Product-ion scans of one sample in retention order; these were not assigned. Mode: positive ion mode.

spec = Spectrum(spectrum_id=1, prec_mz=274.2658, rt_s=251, data=[
    (274.265, 100),
    (88.057, 17),
    (106.068, 15),
    (256.254, 15),
    (102.074, 7),
    (230.237, 3),
    (257.259, 3),
    (212.227, 2),
    (158.918, 1),
    (84.062, 1),
    (85.082, 1),
    (107.069, 1),
    (84.940, 1),
    (152.934, 1),
    (229.988, 1),
    (86.040, 1),
    (89.061, 1),
    (226.972, 1),
    (234.971, 1),
    (201.110, 1),
    (93.051, 1),
    (129.948, 1)
])

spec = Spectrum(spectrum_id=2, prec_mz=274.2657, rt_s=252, data=[
    (274.266, 100),
    (256.255, 18),
    (88.057, 17),
    (106.069, 9),
    (102.073, 6),
    (257.260, 3),
    (230.237, 1),
    (212.226, 1),
    (107.070, 1),
    (89.060, 1),
    (258.257, 1),
    (85.080, 1),
    (238.254, 1)
])

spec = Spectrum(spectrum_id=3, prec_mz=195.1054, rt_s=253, data=[
    (135.029, 100),
    (107.031, 30),
    (124.093, 15),
    (77.018, 12),
    (136.038, 12),
    (136.936, 9),
    (106.932, 8),
    (84.942, 8),
    (135.990, 7),
    (141.120, 7),
    (83.068, 6),
    (136.920, 6),
    (89.920, 5)
])

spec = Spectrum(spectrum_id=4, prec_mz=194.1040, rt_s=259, data=[
    (135.029, 100),
    (107.031, 51),
    (136.031, 14),
    (148.104, 8),
    (136.057, 7),
    (98.041, 7),
    (94.024, 7),
    (119.935, 7),
    (149.114, 6),
    (169.038, 6),
    (91.035, 5),
    (114.898, 5),
    (121.045, 5),
    (105.013, 4)
])

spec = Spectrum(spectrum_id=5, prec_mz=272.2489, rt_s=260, data=[
    (254.238, 100),
    (88.056, 58),
    (106.069, 45),
    (256.256, 21),
    (230.240, 19),
    (255.245, 18),
    (102.074, 15),
    (118.070, 13),
    (84.939, 12),
    (100.058, 12),
    (127.989, 11),
    (156.886, 10),
    (257.259, 10),
    (135.069, 8),
    (86.040, 8),
    (167.001, 8),
    (222.931, 8),
    (115.985, 7),
    (138.991, 7),
    (225.170, 7),
    (137.043, 6),
    (175.110, 6)
])

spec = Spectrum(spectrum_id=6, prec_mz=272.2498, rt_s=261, data=[
    (254.239, 100),
    (256.257, 28),
    (88.055, 27),
    (106.068, 23),
    (255.243, 21),
    (100.060, 18),
    (272.246, 15),
    (188.904, 13),
    (257.260, 11),
    (212.226, 9),
    (230.980, 7),
    (200.872, 7),
    (208.193, 6),
    (228.219, 6),
    (185.879, 6),
    (95.066, 6),
    (119.075, 6),
    (242.023, 5),
    (204.923, 5),
    (241.038, 5),
    (102.070, 5),
    (160.910, 5)
])

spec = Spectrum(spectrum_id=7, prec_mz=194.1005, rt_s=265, data=[
    (135.028, 100),
    (107.031, 82),
    (133.046, 14),
    (102.927, 12),
    (103.931, 9),
    (136.034, 9),
    (108.033, 9),
    (140.928, 9),
    (192.098, 9),
    (176.057, 8),
    (122.018, 7),
    (143.871, 5)
])

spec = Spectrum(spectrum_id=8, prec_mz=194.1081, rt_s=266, data=[
    (107.031, 100),
    (135.027, 100),
    (91.035, 11),
    (194.106, 11),
    (136.035, 10),
    (98.986, 10),
    (135.069, 9),
    (140.959, 9),
    (102.955, 8),
    (108.036, 8),
    (143.999, 8),
    (124.094, 6),
    (136.916, 6),
    (77.022, 6),
    (147.077, 6),
    (98.043, 6),
    (92.882, 6),
    (105.055, 5),
    (134.087, 5),
    (76.907, 5),
    (79.034, 5),
    (109.057, 4)
])

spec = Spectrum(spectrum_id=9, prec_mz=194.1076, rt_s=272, data=[
    (135.029, 100),
    (107.032, 71),
    (136.033, 16),
    (136.924, 8),
    (108.036, 6),
    (81.018, 6),
    (100.003, 6),
    (84.941, 6),
    (146.063, 5)
])

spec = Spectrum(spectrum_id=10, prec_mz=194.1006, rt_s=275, data=[
    (135.028, 100),
    (107.031, 54),
    (79.035, 12),
    (84.941, 11),
    (125.944, 7),
    (136.033, 7),
    (129.934, 6),
    (164.007, 6),
    (105.032, 6),
    (128.969, 5),
    (162.881, 5),
    (110.045, 4),
    (121.083, 3),
    (98.938, 3)
])

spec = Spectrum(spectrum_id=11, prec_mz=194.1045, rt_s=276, data=[
    (135.028, 100),
    (107.032, 61),
    (84.940, 18),
    (95.034, 7),
    (185.071, 6),
    (179.952, 6),
    (104.997, 6),
    (122.022, 5),
    (114.989, 5),
    (132.955, 5),
    (120.063, 4),
    (124.093, 4),
    (137.163, 4),
    (92.020, 4),
    (149.061, 4),
    (144.969, 3),
    (187.023, 3),
    (162.885, 3),
    (131.069, 3),
    (136.005, 3),
    (136.026, 3),
    (108.920, 2)
])

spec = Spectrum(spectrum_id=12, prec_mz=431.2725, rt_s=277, data=[
    (431.272, 100),
    (429.254, 18),
    (362.865, 12),
    (244.997, 10),
    (391.087, 10),
    (314.897, 9),
    (317.145, 8),
    (360.025, 8),
    (201.004, 7),
    (300.984, 7),
    (339.930, 7),
    (80.930, 7),
    (158.948, 7),
    (273.954, 7),
    (224.914, 6),
    (244.933, 6),
    (246.925, 6),
    (342.880, 6),
    (98.965, 6),
    (424.980, 5),
    (233.133, 5),
    (240.878, 4)
])

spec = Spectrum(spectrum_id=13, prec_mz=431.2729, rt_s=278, data=[
    (431.273, 100),
    (356.259, 2),
    (429.247, 2),
    (397.014, 1),
    (159.113, 1),
    (355.256, 1),
    (213.038, 1),
    (230.977, 1),
    (245.147, 1),
    (348.086, 1),
    (349.005, 1),
    (256.914, 1),
    (394.212, 1),
    (300.901, 1),
    (276.100, 1),
    (90.960, 1),
    (158.952, 1),
    (337.256, 1),
    (355.172, 1),
    (244.126, 1),
    (109.082, 1),
    (199.136, 1)
])

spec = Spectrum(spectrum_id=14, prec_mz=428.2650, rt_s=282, data=[
    (355.257, 100),
    (356.259, 30),
    (373.270, 5),
    (337.248, 4),
    (411.217, 4),
    (245.147, 4),
    (159.103, 3),
    (213.151, 3),
    (357.269, 2),
    (161.117, 2),
    (145.086, 2),
    (374.273, 2),
    (147.101, 2),
    (107.069, 2),
    (209.124, 2),
    (247.160, 2),
    (261.176, 2),
    (319.236, 1),
    (393.210, 1),
    (241.184, 1),
    (199.133, 1),
    (207.128, 1)
])

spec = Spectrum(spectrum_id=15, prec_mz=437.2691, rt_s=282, data=[
    (355.257, 100),
    (434.284, 58),
    (409.176, 54),
    (356.260, 47),
    (435.282, 45),
    (227.169, 36),
    (427.190, 31),
    (408.181, 21),
    (275.187, 17),
    (429.188, 16),
    (407.166, 15),
    (425.174, 14),
    (245.147, 14),
    (411.183, 12),
    (319.235, 11),
    (361.154, 11),
    (215.164, 11),
    (226.137, 10),
    (409.107, 10),
    (159.106, 10),
    (373.149, 10),
    (412.153, 9)
])

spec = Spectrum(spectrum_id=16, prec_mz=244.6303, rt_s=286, data=[
    (224.114, 100),
    (233.119, 46),
    (206.102, 38),
    (215.109, 36),
    (170.063, 32),
    (81.050, 26),
    (197.094, 23),
    (107.069, 21),
    (105.053, 18),
    (183.073, 18),
    (196.080, 16),
    (177.073, 14),
    (163.057, 11),
    (93.051, 11),
    (190.082, 10),
    (176.065, 10),
    (169.057, 9),
    (79.034, 8),
    (179.068, 8),
    (203.091, 8),
    (191.091, 8),
    (178.064, 8)
])

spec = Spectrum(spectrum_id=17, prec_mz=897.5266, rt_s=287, data=[
    (489.234, 100),
    (491.230, 35),
    (490.236, 27),
    (431.272, 26),
    (453.257, 24),
    (861.548, 8),
    (432.275, 7),
    (80.929, 7),
    (492.240, 7),
    (437.239, 6),
    (633.384, 5),
    (472.269, 5),
    (159.082, 4),
    (857.833, 4),
    (420.683, 4),
    (466.251, 4),
    (299.125, 4),
    (801.327, 4),
    (842.824, 4),
    (877.514, 4),
    (634.423, 4),
    (827.047, 4)
])

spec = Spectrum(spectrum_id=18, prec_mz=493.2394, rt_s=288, data=[
    (465.248, 100),
    (447.236, 87),
    (431.272, 37),
    (448.244, 29),
    (483.258, 22),
    (466.250, 22),
    (456.245, 18),
    (432.279, 12),
    (411.213, 12),
    (453.262, 11),
    (429.232, 11),
    (83.044, 11),
    (435.242, 8),
    (80.927, 7),
    (393.199, 7),
    (437.187, 6),
    (447.739, 6),
    (467.255, 6),
    (446.851, 6),
    (430.225, 6),
    (470.253, 5),
    (301.224, 5)
])

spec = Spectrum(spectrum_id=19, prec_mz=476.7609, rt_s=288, data=[
    (465.250, 100),
    (355.257, 93),
    (447.239, 49),
    (356.260, 33),
    (448.242, 24),
    (466.254, 18),
    (140.052, 12),
    (433.272, 11),
    (259.161, 9),
    (401.250, 7),
    (429.229, 7),
    (466.201, 7),
    (467.256, 6),
    (123.029, 6),
    (456.233, 6),
    (431.274, 6),
    (193.104, 6),
    (373.273, 5),
    (427.212, 5),
    (213.156, 5),
    (278.912, 5),
    (451.285, 5)
])

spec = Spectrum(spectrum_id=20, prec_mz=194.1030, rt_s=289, data=[
    (135.029, 100),
    (107.032, 89),
    (194.105, 18),
    (139.950, 14),
    (110.963, 14),
    (192.125, 14),
    (97.984, 11),
    (132.893, 11),
    (77.017, 10),
    (123.036, 10),
    (98.030, 10),
    (108.036, 9),
    (136.905, 9),
    (169.986, 7),
    (124.069, 7),
    (136.029, 7),
    (82.045, 6),
    (166.071, 6),
    (129.052, 5)
])

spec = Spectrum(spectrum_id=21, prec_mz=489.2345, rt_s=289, data=[
    (465.245, 100),
    (447.237, 82),
    (431.270, 54),
    (80.929, 50),
    (429.226, 40),
    (453.252, 37),
    (319.242, 30),
    (147.100, 23),
    (225.157, 19),
    (433.237, 19),
    (454.255, 17),
    (239.174, 15),
    (483.256, 15),
    (448.213, 13),
    (180.023, 13),
    (412.223, 13),
    (411.211, 12),
    (255.200, 12),
    (241.143, 11),
    (435.255, 10),
    (466.256, 10),
    (320.232, 10)
])

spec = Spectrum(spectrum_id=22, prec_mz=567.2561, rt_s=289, data=[
    (453.256, 100),
    (454.270, 36),
    (431.277, 34),
    (356.264, 28),
    (465.248, 24),
    (226.944, 23),
    (471.263, 20),
    (433.268, 18),
    (521.229, 18),
    (432.271, 15),
    (455.269, 15),
    (505.210, 15),
    (211.138, 14),
    (519.256, 14),
    (159.954, 13),
    (467.026, 13),
    (521.168, 13),
    (565.238, 12),
    (330.180, 11),
    (564.383, 11),
    (347.095, 11),
    (418.922, 11)
])

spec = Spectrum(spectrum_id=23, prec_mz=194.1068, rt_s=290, data=[
    (135.028, 100),
    (107.030, 65),
    (136.032, 18),
    (105.026, 14),
    (153.052, 7),
    (122.004, 7),
    (116.915, 7),
    (154.057, 4),
    (117.109, 3)
])

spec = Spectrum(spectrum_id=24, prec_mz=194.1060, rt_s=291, data=[
    (135.028, 100),
    (107.031, 51),
    (136.031, 27),
    (188.907, 8),
    (122.006, 7),
    (134.095, 7),
    (150.044, 7),
    (91.037, 6),
    (108.036, 6),
    (171.011, 5),
    (178.985, 5)
])

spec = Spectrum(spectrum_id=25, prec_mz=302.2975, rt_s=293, data=[
    (302.299, 100),
    (88.055, 25),
    (106.069, 24),
    (84.941, 10),
    (245.072, 8),
    (132.972, 7),
    (161.000, 6),
    (156.927, 5),
    (134.104, 5),
    (284.283, 5),
    (164.906, 5),
    (259.262, 5),
    (191.093, 5),
    (102.070, 5),
    (260.917, 5),
    (280.911, 5),
    (110.051, 4),
    (258.271, 4),
    (150.962, 4),
    (213.025, 4),
    (218.976, 4),
    (234.936, 4)
])

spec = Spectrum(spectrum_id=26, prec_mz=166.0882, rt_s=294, data=[
    (84.940, 100),
    (120.064, 15),
    (120.032, 15),
    (125.076, 12),
    (152.871, 12),
    (150.087, 11),
    (122.058, 11),
    (77.017, 11),
    (148.072, 11),
    (96.049, 10),
    (79.032, 9),
    (86.946, 9),
    (122.079, 8),
    (120.961, 7),
    (123.075, 6),
    (84.915, 5)
])

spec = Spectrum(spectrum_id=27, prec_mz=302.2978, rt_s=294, data=[
    (302.298, 100),
    (284.298, 11),
    (88.056, 9),
    (164.908, 5),
    (102.071, 5),
    (180.921, 4),
    (258.269, 4),
    (106.068, 3),
    (103.038, 3),
    (129.047, 3),
    (195.013, 3),
    (191.071, 3),
    (163.108, 3),
    (236.867, 2),
    (109.009, 2),
    (160.974, 2),
    (222.923, 2),
    (285.288, 2),
    (84.940, 2),
    (206.960, 2),
    (240.249, 2),
    (270.942, 2)
])

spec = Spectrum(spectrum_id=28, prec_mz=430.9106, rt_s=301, data=[
    (236.133, 100),
    (220.000, 73),
    (214.912, 69),
    (300.898, 69),
    (242.854, 66),
    (149.003, 64),
    (177.901, 64),
    (286.946, 61),
    (294.876, 56),
    (339.835, 55),
    (386.209, 55),
    (91.061, 50),
    (371.191, 47),
    (80.926, 45),
    (226.936, 45),
    (330.863, 39),
    (413.265, 39),
    (113.043, 33)
])

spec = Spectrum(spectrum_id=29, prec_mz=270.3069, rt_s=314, data=[
    (270.306, 100),
    (186.209, 21),
    (102.111, 4),
    (187.212, 3),
    (84.942, 2),
    (85.081, 2),
    (83.066, 2),
    (188.911, 2),
    (86.087, 2),
    (102.956, 1),
    (100.058, 1),
    (153.132, 1),
    (81.025, 1),
    (222.933, 1),
    (233.113, 1),
    (144.975, 1),
    (120.888, 1),
    (146.012, 1),
    (225.117, 1),
    (196.905, 1),
    (224.934, 1),
    (114.110, 1)
])

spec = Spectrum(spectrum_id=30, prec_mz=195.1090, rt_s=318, data=[
    (135.028, 100),
    (107.032, 41),
    (108.035, 22),
    (84.939, 12),
    (136.031, 11),
    (136.068, 10),
    (174.945, 8),
    (150.102, 8),
    (193.123, 8),
    (124.074, 7),
    (192.874, 7),
    (135.077, 7),
    (153.024, 7),
    (114.986, 7),
    (195.108, 6),
    (98.042, 6),
    (115.070, 6),
    (95.034, 6),
    (154.924, 5),
    (130.983, 5)
])

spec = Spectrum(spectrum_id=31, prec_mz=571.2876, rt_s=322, data=[
    (437.187, 100),
    (90.957, 14),
    (308.857, 12),
    (439.169, 10),
    (402.836, 9),
    (407.979, 8),
    (302.949, 8),
    (272.920, 8),
    (454.800, 8),
    (390.840, 7),
    (261.142, 7),
    (358.943, 7),
    (288.873, 7),
    (220.921, 7),
    (248.902, 7),
    (277.900, 7),
    (471.266, 7),
    (487.296, 7),
    (187.069, 6),
    (228.999, 6),
    (384.866, 6),
    (210.977, 6)
])

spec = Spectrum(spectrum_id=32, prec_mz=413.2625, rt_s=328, data=[
    (119.068, 100),
    (413.257, 39),
    (107.069, 21),
    (120.073, 14),
    (135.062, 12),
    (85.007, 11),
    (128.939, 10),
    (308.970, 10),
    (357.242, 8),
    (91.035, 8),
    (188.906, 8),
    (328.919, 8),
    (124.103, 7),
    (206.926, 7),
    (105.051, 7),
    (242.918, 7),
    (374.861, 6),
    (153.947, 6),
    (181.060, 6),
    (279.028, 6),
    (129.040, 6),
    (132.947, 6)
])

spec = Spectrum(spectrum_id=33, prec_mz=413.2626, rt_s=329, data=[
    (119.068, 100),
    (413.265, 35),
    (107.068, 11),
    (135.061, 9),
    (122.967, 7),
    (219.086, 6),
    (208.907, 6),
    (91.033, 6),
    (240.899, 6),
    (166.973, 5),
    (253.084, 5),
    (395.255, 5),
    (128.937, 5),
    (139.084, 5),
    (85.009, 5),
    (120.073, 5),
    (80.931, 4),
    (87.026, 4),
    (232.902, 4),
    (163.133, 4),
    (194.915, 4),
    (398.205, 4)
])

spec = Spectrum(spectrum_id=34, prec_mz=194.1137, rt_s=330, data=[
    (135.029, 100),
    (107.032, 28),
    (108.038, 11),
    (98.041, 9),
    (118.025, 8),
    (134.940, 8),
    (118.014, 7),
    (164.991, 6),
    (79.034, 6),
    (136.031, 5),
    (154.934, 5),
    (122.092, 4)
])

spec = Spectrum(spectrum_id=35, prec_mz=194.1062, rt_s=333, data=[
    (135.030, 100),
    (107.032, 63),
    (108.037, 16),
    (194.106, 12),
    (105.987, 9),
    (77.018, 9),
    (150.040, 8),
    (119.024, 8),
    (151.042, 7),
    (120.064, 6),
    (91.028, 6),
    (99.046, 6),
    (78.049, 5),
    (129.055, 5),
    (85.925, 5),
    (79.033, 5),
    (109.049, 4),
    (168.970, 3)
])

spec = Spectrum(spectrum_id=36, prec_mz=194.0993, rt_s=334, data=[
    (135.028, 100),
    (107.030, 42),
    (105.028, 8),
    (84.891, 7),
    (108.034, 7),
    (175.106, 6),
    (103.037, 6),
    (135.054, 5),
    (135.077, 5),
    (136.033, 5)
])

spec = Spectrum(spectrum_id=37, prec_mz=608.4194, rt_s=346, data=[
    (357.273, 100),
    (358.276, 38),
    (449.255, 20),
    (431.245, 17),
    (467.265, 15),
    (450.254, 8),
    (339.256, 6),
    (412.272, 5),
    (432.244, 5),
    (468.268, 4),
    (359.280, 3),
    (243.201, 3),
    (223.158, 3),
    (215.169, 3),
    (275.192, 3),
    (261.178, 2),
    (181.112, 2),
    (412.782, 2),
    (189.148, 2),
    (413.228, 2),
    (276.200, 2),
    (301.210, 2)
])

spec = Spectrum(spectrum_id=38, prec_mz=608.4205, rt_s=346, data=[
    (357.273, 100),
    (358.276, 23),
    (449.252, 19),
    (431.243, 17),
    (467.263, 11),
    (339.262, 7),
    (359.275, 4),
    (412.771, 4),
    (215.168, 3),
    (175.136, 3),
    (149.118, 3),
    (450.259, 3),
    (432.254, 3),
    (261.174, 3),
    (195.124, 3),
    (413.229, 3),
    (201.152, 2),
    (421.274, 2),
    (243.202, 2),
    (321.250, 2),
    (403.255, 2),
    (412.266, 2)
])

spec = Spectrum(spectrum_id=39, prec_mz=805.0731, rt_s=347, data=[
    (415.277, 100),
    (416.281, 21),
    (433.288, 16),
    (434.292, 3),
    (357.274, 3),
    (608.420, 3),
    (417.285, 2),
    (608.921, 2),
    (609.424, 1)
])

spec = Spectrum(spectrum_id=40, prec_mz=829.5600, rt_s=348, data=[
    (437.261, 100),
    (437.189, 38),
    (438.264, 29),
    (415.275, 10),
    (438.192, 7),
    (829.554, 5),
    (758.524, 4),
    (416.278, 3),
    (439.198, 2),
    (357.276, 2),
    (409.410, 2),
    (455.278, 2),
    (825.565, 2),
    (339.258, 2),
    (417.184, 1),
    (439.267, 1),
    (211.139, 1),
    (434.288, 1),
    (433.289, 1),
    (757.497, 1),
    (435.343, 1),
    (361.212, 1)
])

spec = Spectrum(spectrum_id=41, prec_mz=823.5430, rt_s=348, data=[
    (823.540, 100),
    (437.185, 17),
    (437.258, 16),
    (627.393, 14),
    (431.265, 14),
    (449.251, 11),
    (627.891, 9),
    (628.404, 7),
    (467.269, 6),
    (449.290, 6),
    (415.276, 5),
    (624.403, 5),
    (142.086, 4),
    (357.274, 4),
    (151.063, 4),
    (757.512, 4),
    (619.886, 4),
    (628.894, 4),
    (516.892, 4),
    (604.793, 4),
    (416.284, 3),
    (609.880, 3)
])

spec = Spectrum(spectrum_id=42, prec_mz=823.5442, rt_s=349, data=[
    (823.542, 100),
    (437.258, 25),
    (627.895, 22),
    (627.391, 16),
    (431.251, 14),
    (415.281, 10),
    (449.260, 9),
    (450.265, 9),
    (437.181, 7),
    (467.268, 5),
    (628.910, 5),
    (629.395, 4),
    (819.466, 4),
    (628.394, 4),
    (415.203, 3),
    (601.391, 3),
    (416.271, 3),
    (432.259, 3),
    (433.249, 3),
    (547.235, 3),
    (602.873, 3),
    (821.465, 3)
])

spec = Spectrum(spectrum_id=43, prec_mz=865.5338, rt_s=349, data=[
    (473.239, 100),
    (475.234, 49),
    (474.246, 28),
    (476.248, 10),
    (437.245, 9),
    (438.259, 8),
    (722.921, 6),
    (80.929, 6),
    (839.690, 6),
    (469.242, 6),
    (462.242, 5),
    (823.576, 5),
    (392.721, 5),
    (612.839, 5),
    (779.513, 5),
    (453.244, 5),
    (146.026, 4),
    (213.069, 4),
    (832.553, 4),
    (370.144, 4),
    (82.926, 4),
    (357.276, 4)
])

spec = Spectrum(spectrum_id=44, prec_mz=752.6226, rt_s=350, data=[
    (415.278, 100),
    (416.280, 42),
    (360.315, 41),
    (433.285, 20),
    (357.271, 15),
    (437.265, 9),
    (434.292, 8),
    (417.277, 8),
    (361.324, 7),
    (221.141, 7),
    (363.325, 6),
    (415.233, 6),
    (229.109, 6),
    (124.007, 5),
    (247.155, 5),
    (363.815, 5),
    (174.967, 5),
    (355.247, 5),
    (382.179, 4),
    (149.114, 4),
    (358.278, 4),
    (311.265, 4)
])

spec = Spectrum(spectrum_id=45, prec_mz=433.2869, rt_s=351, data=[
    (431.245, 100),
    (357.272, 73),
    (413.233, 49),
    (395.220, 30),
    (358.275, 20),
    (414.235, 19),
    (247.158, 13),
    (147.102, 13),
    (149.119, 10),
    (261.174, 9),
    (175.135, 9),
    (161.119, 9),
    (235.159, 9),
    (275.195, 8),
    (201.155, 8),
    (133.082, 7),
    (163.136, 7),
    (339.267, 7),
    (215.170, 6),
    (431.318, 6),
    (221.143, 6),
    (177.117, 6)
])

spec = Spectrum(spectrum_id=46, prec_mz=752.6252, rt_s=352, data=[
    (415.277, 100),
    (360.317, 35),
    (416.284, 25),
    (361.320, 12),
    (433.296, 11),
    (99.027, 6),
    (683.787, 6),
    (356.251, 6),
    (539.223, 6),
    (437.260, 5),
    (655.890, 5),
    (255.142, 5),
    (360.223, 5),
    (215.174, 4),
    (216.136, 4),
    (415.100, 4),
    (434.286, 4),
    (415.224, 3),
    (171.060, 3),
    (728.107, 3),
    (664.299, 3),
    (357.252, 2)
])

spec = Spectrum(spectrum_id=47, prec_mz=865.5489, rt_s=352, data=[
    (473.237, 100),
    (474.242, 35),
    (475.239, 35),
    (476.238, 21),
    (80.927, 17),
    (437.260, 17),
    (82.924, 16),
    (577.878, 13),
    (852.636, 10),
    (415.285, 9),
    (357.277, 8),
    (438.262, 8),
    (460.863, 8),
    (476.291, 8),
    (824.547, 7),
    (228.094, 7),
    (439.268, 7),
    (440.761, 7),
    (317.060, 6),
    (195.086, 6),
    (613.365, 6),
    (814.723, 6)
])

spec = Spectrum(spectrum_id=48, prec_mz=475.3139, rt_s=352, data=[
    (415.281, 100),
    (449.253, 83),
    (431.238, 57),
    (416.284, 55),
    (395.224, 52),
    (80.928, 51),
    (140.054, 36),
    (433.290, 31),
    (450.260, 30),
    (413.230, 30),
    (432.249, 26),
    (437.261, 15),
    (467.276, 15),
    (433.253, 12),
    (396.216, 11),
    (250.169, 10),
    (375.174, 10),
    (445.753, 10),
    (397.257, 10),
    (415.693, 9),
    (417.284, 8),
    (422.231, 8)
])

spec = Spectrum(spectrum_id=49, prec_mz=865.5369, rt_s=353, data=[
    (473.235, 100),
    (474.240, 44),
    (475.231, 37),
    (437.265, 22),
    (476.244, 13),
    (82.924, 13),
    (80.928, 10),
    (334.200, 8),
    (388.863, 6),
    (438.258, 6),
    (468.286, 6),
    (476.742, 6),
    (199.095, 5),
    (449.264, 5),
    (362.170, 5),
    (608.805, 5),
    (709.404, 5),
    (368.186, 5),
    (520.265, 5),
    (338.115, 5),
    (415.283, 5),
    (409.322, 4)
])

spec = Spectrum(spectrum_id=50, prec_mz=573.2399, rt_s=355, data=[
    (437.258, 100),
    (438.262, 23),
    (505.250, 15),
    (315.168, 8),
    (236.917, 7),
    (167.166, 6),
    (431.233, 6),
    (468.188, 6),
    (291.874, 6),
    (450.252, 6),
    (532.177, 6),
    (437.756, 6),
    (479.198, 5),
    (437.181, 5),
    (549.167, 5),
    (395.931, 5),
    (162.079, 5),
    (264.919, 5),
    (374.941, 5),
    (439.279, 5),
    (181.073, 5),
    (186.976, 5)
])

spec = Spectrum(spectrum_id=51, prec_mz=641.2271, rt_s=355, data=[
    (437.260, 100),
    (438.269, 29),
    (574.235, 18),
    (158.950, 15),
    (331.188, 10),
    (526.241, 10),
    (573.230, 9),
    (610.880, 9),
    (488.050, 9),
    (505.247, 8),
    (415.287, 8),
    (252.145, 8),
    (185.103, 8),
    (304.903, 7),
    (242.928, 7),
    (437.197, 7),
    (211.132, 6),
    (424.847, 6),
    (476.224, 6),
    (86.080, 6),
    (639.145, 6),
    (440.265, 6)
])

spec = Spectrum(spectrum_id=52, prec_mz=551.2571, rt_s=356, data=[
    (437.260, 100),
    (438.266, 26),
    (505.250, 20),
    (415.271, 9),
    (449.252, 8),
    (276.954, 8),
    (508.273, 7),
    (140.050, 6),
    (478.252, 5),
    (96.060, 5),
    (439.274, 5),
    (407.247, 5),
    (506.252, 5),
    (507.223, 5),
    (441.240, 5),
    (493.207, 5),
    (549.157, 5),
    (486.948, 4),
    (489.184, 4),
    (489.412, 4),
    (505.127, 4),
    (508.218, 4)
])

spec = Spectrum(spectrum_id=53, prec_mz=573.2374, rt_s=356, data=[
    (437.262, 100),
    (438.260, 39),
    (505.245, 21),
    (506.254, 9),
    (123.099, 8),
    (413.230, 8),
    (325.049, 8),
    (407.688, 8),
    (90.957, 8),
    (369.093, 7),
    (240.872, 7),
    (521.240, 7),
    (180.883, 7),
    (455.276, 6),
    (128.938, 6),
    (390.805, 6),
    (492.210, 6),
    (236.154, 6),
    (298.883, 5),
    (383.223, 5),
    (490.213, 5),
    (288.843, 5)
])

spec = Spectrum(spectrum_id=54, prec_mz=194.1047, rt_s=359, data=[
    (135.028, 100),
    (107.032, 36),
    (136.034, 12),
    (125.950, 7),
    (117.857, 7),
    (108.034, 6),
    (194.106, 5),
    (98.040, 5),
    (191.927, 5),
    (150.116, 5),
    (146.094, 5),
    (120.067, 5),
    (175.106, 4),
    (176.816, 4),
    (148.097, 4),
    (192.089, 4),
    (136.084, 4),
    (117.928, 3),
    (91.032, 2)
])

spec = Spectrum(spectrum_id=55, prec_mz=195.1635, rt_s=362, data=[
    (135.029, 100),
    (107.031, 58),
    (120.926, 10),
    (108.034, 9),
    (152.022, 9),
    (138.936, 9),
    (98.042, 7),
    (138.085, 7),
    (136.032, 7),
    (152.055, 6),
    (139.094, 6),
    (115.033, 6),
    (137.038, 5),
    (120.061, 5)
])

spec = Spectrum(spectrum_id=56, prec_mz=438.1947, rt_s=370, data=[
    (128.937, 100),
    (90.959, 90),
    (82.924, 62),
    (186.929, 50),
    (193.971, 50),
    (211.034, 49),
    (304.897, 49),
    (168.923, 47),
    (244.093, 47),
    (339.166, 47),
    (363.249, 43),
    (104.085, 42),
    (390.180, 42),
    (181.066, 39),
    (168.889, 38),
    (107.067, 33),
    (158.951, 33),
    (111.062, 31),
    (354.964, 31),
    (432.126, 29)
])

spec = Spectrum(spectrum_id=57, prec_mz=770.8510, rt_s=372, data=[
    (437.189, 100),
    (226.939, 66),
    (200.935, 20),
    (438.195, 14),
    (439.175, 13),
    (128.939, 12),
    (304.899, 12),
    (587.136, 11),
    (158.949, 11),
    (557.136, 10),
    (80.928, 10),
    (741.046, 9),
    (398.849, 9),
    (90.958, 9),
    (264.915, 9),
    (582.866, 9),
    (451.184, 8),
    (500.161, 8),
    (362.924, 8),
    (617.803, 8),
    (377.191, 7),
    (547.899, 7)
])

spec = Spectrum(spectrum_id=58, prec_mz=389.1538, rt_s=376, data=[
    (247.035, 100),
    (229.024, 32),
    (184.878, 29),
    (287.056, 20),
    (323.057, 15),
    (229.063, 13),
    (249.106, 12),
    (289.009, 12),
    (208.031, 12),
    (325.151, 12),
    (269.034, 11),
    (153.989, 11),
    (105.047, 9),
    (81.048, 9),
    (255.052, 9),
    (319.227, 8),
    (128.941, 8),
    (327.042, 8),
    (194.925, 7),
    (230.022, 7),
    (291.049, 7),
    (386.302, 7)
])

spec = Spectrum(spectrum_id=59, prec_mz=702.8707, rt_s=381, data=[
    (226.940, 100),
    (90.957, 20),
    (294.935, 16),
    (200.940, 15),
    (128.940, 12),
    (598.851, 9),
    (227.951, 9),
    (480.177, 9),
    (586.828, 8),
    (362.910, 8),
    (366.364, 8),
    (159.953, 7),
    (174.935, 7),
    (488.906, 7),
    (632.971, 7),
    (365.129, 7),
    (367.221, 7),
    (428.886, 7),
    (342.868, 6),
    (270.079, 6),
    (431.280, 6),
    (297.115, 6)
])

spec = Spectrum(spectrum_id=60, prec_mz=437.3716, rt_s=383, data=[
    (109.082, 100),
    (128.935, 81),
    (403.318, 72),
    (389.171, 60),
    (121.045, 59),
    (163.131, 58),
    (289.209, 55),
    (227.206, 54),
    (232.900, 54),
    (435.322, 53),
    (285.031, 52),
    (283.231, 51),
    (306.252, 51),
    (209.066, 49),
    (95.066, 46),
    (268.243, 46),
    (200.139, 45),
    (390.254, 45),
    (83.065, 43),
    (349.287, 42),
    (303.121, 41),
    (420.338, 41)
])

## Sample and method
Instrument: maXis
Time: 72 h anaerobic incubation
Medium: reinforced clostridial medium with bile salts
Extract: methanol
Method: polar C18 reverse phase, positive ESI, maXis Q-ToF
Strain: Gardnerella vaginalis JCP8017B
Run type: medium control
Title: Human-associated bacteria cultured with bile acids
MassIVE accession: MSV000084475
